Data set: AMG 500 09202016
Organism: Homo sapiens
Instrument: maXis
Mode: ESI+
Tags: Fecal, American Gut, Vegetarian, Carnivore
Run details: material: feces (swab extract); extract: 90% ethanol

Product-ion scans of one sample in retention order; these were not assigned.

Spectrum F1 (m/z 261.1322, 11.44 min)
119.0132 7
172.9908 6
216.1281 5
229.1407 13
230.8388 5
259.1170 7
261.1295 100

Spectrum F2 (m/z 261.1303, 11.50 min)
84.0765 11
226.8927 6
243.8961 7
261.1327 100

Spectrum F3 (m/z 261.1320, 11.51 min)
97.1015 9
155.0612 10
156.1765 5
185.0300 9
213.1584 10
218.1175 3
226.8934 5
227.8958 7
237.9523 4
249.9047 6
250.7330 4
255.1536 8
261.1321 100

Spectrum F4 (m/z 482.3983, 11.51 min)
90.0299 4
119.0729 4
121.0989 4
159.1037 4
186.1347 3
273.2349 4
339.3019 4
365.2729 3
435.3832 10
436.4012 6
439.1034 4
464.3908 63
465.3903 27
482.4023 100

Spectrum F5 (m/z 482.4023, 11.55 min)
95.0832 3
119.0725 4
188.1086 5
203.1769 3
213.1720 3
242.1720 3
310.2101 4
336.2346 7
339.2902 11
435.3839 5
436.3907 4
464.3867 53
465.3935 15
482.3993 100

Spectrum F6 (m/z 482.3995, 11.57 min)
94.0644 3
132.0796 3
307.2317 4
308.2372 5
310.2180 9
336.2347 5
339.2902 9
341.3103 5
364.3030 4
435.3849 10
436.3848 7
464.3898 85
465.3947 28
482.4011 100

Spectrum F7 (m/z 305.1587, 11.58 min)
91.0524 14
97.1041 9
118.0318 18
135.1199 12
175.1523 13
197.1299 16
243.1706 12
246.1473 15
266.0967 13
269.1691 11
292.1902 13
303.0906 12
303.1428 11
305.1582 100

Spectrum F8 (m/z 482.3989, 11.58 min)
119.0722 3
120.0786 4
158.0927 3
282.2184 3
283.2302 2
310.2160 5
335.7603 2
339.2884 4
340.2904 3
350.2886 2
436.3894 6
464.3919 40
465.3905 15
482.3987 100

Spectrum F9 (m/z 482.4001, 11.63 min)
119.0703 3
143.0772 2
159.1033 3
282.2209 5
308.2336 3
310.2189 3
336.2339 7
337.2347 3
435.3900 10
436.3935 5
464.3884 65
465.3911 27
466.3976 4
482.3990 100

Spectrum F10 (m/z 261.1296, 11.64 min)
87.0482 8
157.0672 5
183.1397 5
191.8647 10
231.8866 7
241.2724 12
259.1159 19
261.1307 100

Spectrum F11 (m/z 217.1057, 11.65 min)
113.0818 10
151.9408 7
170.1540 10
174.1861 12
215.0879 9
217.1070 100

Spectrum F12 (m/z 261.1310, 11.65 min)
159.0768 14
186.0872 8
208.0933 8
243.1394 13
259.1230 8
261.1337 100

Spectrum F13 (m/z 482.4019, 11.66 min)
119.0726 6
158.0940 4
159.1081 3
160.1150 3
172.1132 3
282.2289 3
296.2132 3
310.2154 6
336.2304 3
435.3858 12
464.3896 70
465.3933 23
466.3969 7
482.4002 100

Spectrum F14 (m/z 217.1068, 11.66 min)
145.0975 9
174.1825 8
217.1065 100

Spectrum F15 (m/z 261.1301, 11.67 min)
162.9085 14
175.8995 9
177.1614 12
261.1318 100

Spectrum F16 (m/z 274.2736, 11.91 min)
86.0973 100
88.0788 88
90.8854 60
99.0792 48
106.0860 64
142.0771 54
213.1149 58
229.0984 58
243.1165 84

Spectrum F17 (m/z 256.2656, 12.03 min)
111.0789 8
130.1240 9
139.1068 6
149.1318 7
153.1631 6
219.2099 6
239.1331 5
256.2644 100

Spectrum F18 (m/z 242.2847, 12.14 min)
85.0999 19
135.1219 10
156.8913 7
242.2828 100

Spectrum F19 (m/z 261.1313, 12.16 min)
87.9738 11
159.1158 9
160.1088 8
187.9883 4
228.0999 10
243.1072 8
244.0108 19
259.1153 8
261.1332 100

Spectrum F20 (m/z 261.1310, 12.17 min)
101.0585 11
165.1335 11
235.9573 12
261.1319 100

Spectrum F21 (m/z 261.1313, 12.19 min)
132.1032 24
203.1931 24
221.8889 19
242.1436 16
261.1345 100

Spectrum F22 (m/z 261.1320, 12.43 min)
84.0739 7
145.0753 6
229.7909 7
231.9034 11
236.8755 4
259.1250 16
261.1306 100

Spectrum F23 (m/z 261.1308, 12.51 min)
102.0882 57
120.0870 100
147.0810 72
228.1234 65
231.9032 63
244.2072 63
249.9161 59

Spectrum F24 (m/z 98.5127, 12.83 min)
78.9964 12
86.9710 7
87.0055 100
88.0041 6
95.0120 23
96.0104 92
97.0105 38

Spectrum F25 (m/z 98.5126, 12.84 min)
74.9545 9
86.0065 34
87.0048 30
88.9542 9
90.9478 12
96.0100 100
96.1225 5
97.0096 21
